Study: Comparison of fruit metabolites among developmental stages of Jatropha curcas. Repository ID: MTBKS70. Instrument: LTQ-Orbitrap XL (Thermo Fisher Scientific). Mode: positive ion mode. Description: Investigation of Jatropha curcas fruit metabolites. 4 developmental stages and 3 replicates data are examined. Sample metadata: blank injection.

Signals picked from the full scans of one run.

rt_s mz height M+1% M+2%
786 325.220 1.7e4 - -
788 178.027 4.8e4 - -
788 288.180 1.7e4 - -
788 199.096 1.6e4 - -
790 464.373 2.1e4 - -
790 416.373 2.0e4 - -
792 577.918 1.8e4 - -
792 172.105 1.7e4 - -
794 578.022 1.8e4 - -
794 149.023 1.7e4 - -
794 380.041 1.6e4 - -
796 237.019 5.8e4 - -
796 256.190 1.9e4 - -
796 577.860 1.8e4 - -
796 127.112 1.7e4 - -
798 164.136 2.3e4 - -
798 311.182 1.7e4 - -
798 132.102 1.7e4 - -
798 810.391 1.6e4 - -
800 178.036 1.8e4 - -
802 190.995 5.1e4 - -
802 153.016 2.3e4 - -
802 1104.705 2.0e4 - -
804 295.226 2.5e4 - -
804 298.245 2.3e4 - -
804 194.117 2.2e4 - -
804 822.408 2.0e4 - -
804 251.175 1.7e4 - -
807 235.175 4.4e4 - -
807 1133.741 2.2e4 - -
809 229.180 2.7e4 - -
809 552.354 2.1e4 - -
809 188.738 1.8e4 - -
809 553.929 1.6e4 - -
813 548.931 2.3e4 - -
813 1080.886 2.2e4 - -
813 564.602 2.0e4 - -
813 250.209 1.7e4 - -
815 535.270 2.2e4 - -
815 577.802 1.8e4 - -
815 176.128 1.7e4 - -
819 548.597 2.1e4 - -
819 230.138 2.1e4 - -
819 287.240 1.9e4 - -
821 577.740 2.6e4 - -
821 179.091 1.9e4 - -
821 110.020 1.8e4 - -
825 273.225 2.2e4 - -
827 201.008 5.9e4 - -
827 309.987 1.8e4 - -
827 300.217 1.8e4 - -
827 164.136 1.6e4 - -
829 178.037 2.4e4 - -
829 270.206 1.9e4 - -
829 188.732 1.8e4 - -
831 339.213 2.2e4 - -
831 165.091 1.8e4 - -
832 610.211 2.6e4 - -
832 755.062 1.9e4 - -
834 228.167 1.9e4 - -
836 1080.885 2.3e4 - -
836 307.991 2.0e4 - -
838 829.389 1.8e4 - -
838 472.436 1.6e4 - -
840 558.919 1.7e4 - -
842 207.985 5.1e4 - -
842 178.036 1.8e4 - -
846 577.911 1.8e4 - -
846 577.869 1.7e4 - -
848 325.197 1.9e4 - -
850 235.191 2.2e4 - -
850 241.198 2.1e4 - -
850 287.240 1.8e4 - -
852 563.831 2.1e4 - -
855 548.931 2.3e4 - -
855 380.041 1.9e4 - -
855 309.987 1.6e4 - -
857 143.070 3.9e4 - -
859 103.075 5.3e4 - -
859 149.039 1.9e4 - -
863 1104.704 2.0e4 - -
867 302.232 2.1e4 - -
867 125.096 1.8e4 - -
867 164.136 1.7e4 - -
869 217.162 2.2e4 - -
869 148.018 1.9e4 - -
869 316.248 1.8e4 - -
869 534.935 1.8e4 - -
873 309.227 2.3e4 - -
873 168.031 1.8e4 - -
875 249.109 2.6e4 - -
877 810.390 1.8e4 - -
879 188.724 1.9e4 - -
879 213.112 1.8e4 - -
881 306.113 2.1e4 - -
883 102.093 2.4e4 - -
883 312.175 2.0e4 - -
883 166.107 1.7e4 - -
883 253.180 1.6e4 - -
884 412.201 2.1e4 - -
886 563.330 2.0e4 - -
886 555.266 2.0e4 83 -
886 178.036 2.0e4 - -
886 146.071 1.6e4 - -
888 215.127 1.6e4 - -
890 199.096 1.8e4 - -
890 276.199 1.8e4 - -
892 268.212 2.2e4 - -
894 226.165 3.6e4 - -
894 217.105 3.5e4 - -
896 235.186 5.9e4 - -
896 235.175 4.7e4 - -
896 109.101 2.1e4 - -
896 158.006 2.0e4 - -
902 178.037 1.9e4 - -
902 184.112 1.7e4 - -
902 286.015 1.7e4 - -
902 188.737 1.6e4 - -
902 175.036 1.6e4 - -
904 380.042 2.0e4 - -
904 243.195 1.8e4 - -
908 1081.220 2.0e4 - -
910 534.936 2.2e4 - -
910 822.408 1.8e4 - -
912 235.176 4.7e4 - -
912 612.289 1.6e4 - -
913 548.596 2.0e4 143 -
913 194.139 1.8e4 - -
915 178.036 1.8e4 - -
915 230.138 1.7e4 - -
915 116.143 1.6e4 - -
917 352.339 2.2e4 - -
917 305.245 1.7e4 - -
919 415.448 2.9e4 - -
921 184.105 1.6e4 - -
923 270.214 1.9e4 - -
923 1080.885 1.8e4 - -
925 172.018 1.9e4 - -
925 380.041 1.7e4 - -
925 577.881 1.6e4 - -
927 229.143 1.9e4 - -
927 755.062 1.8e4 - -
927 427.378 1.7e4 - -
929 235.187 3.6e4 - -
929 157.999 2.1e4 - -
929 534.936 1.9e4 - -
929 547.935 1.8e4 - -
929 276.199 1.8e4 - -
935 826.409 1.7e4 - -
937 245.194 2.2e4 - -
937 294.227 1.6e4 - -
938 157.068 2.4e4 - -
940 235.175 6.0e4 - -
946 176.013 6.3e4 - -
946 380.041 2.0e4 - -
948 411.700 6.0e4 - -
948 100.076 2.3e4 - -
948 552.354 1.8e4 - -
950 548.931 2.4e4 - -
956 415.699 2.3e4 - -
956 198.099 2.0e4 - -
956 577.809 1.9e4 - -
956 558.585 1.6e4 - -
958 102.093 3.9e4 - -
958 553.929 3.0e4 - -
958 188.737 1.7e4 - -
962 116.976 2.8e4 - -
962 287.277 1.8e4 - -
962 286.201 1.7e4 - -
962 160.007 1.7e4 - -
962 228.044 1.6e4 - -
963 235.169 4.5e4 - -
963 227.016 1.9e4 - -
967 272.185 2.2e4 - -
971 548.597 2.4e4 - -
971 570.324 2.1e4 - -
971 294.155 1.9e4 - -
973 283.175 2.6e4 - -
975 270.191 5.4e4 - -
975 626.278 1.8e4 - -
981 328.233 2.6e4 - -
981 235.075 2.2e4 - -
981 227.146 1.7e4 - -
983 411.951 5.0e4 - -
983 235.191 2.0e4 - -
985 281.081 2.3e4 - -
985 535.270 1.7e4 - -
985 159.113 1.6e4 - -
987 235.187 3.5e4 - -
987 311.182 1.8e4 - -
991 270.214 1.7e4 - -
992 308.269 1.8e4 - -
996 548.597 2.5e4 - -
996 148.018 2.4e4 - -
996 288.253 1.9e4 - -
996 1081.219 1.9e4 - -
996 186.120 1.9e4 - -
996 253.180 1.7e4 - -
998 740.239 1.8e4 - -
998 299.054 1.7e4 - -
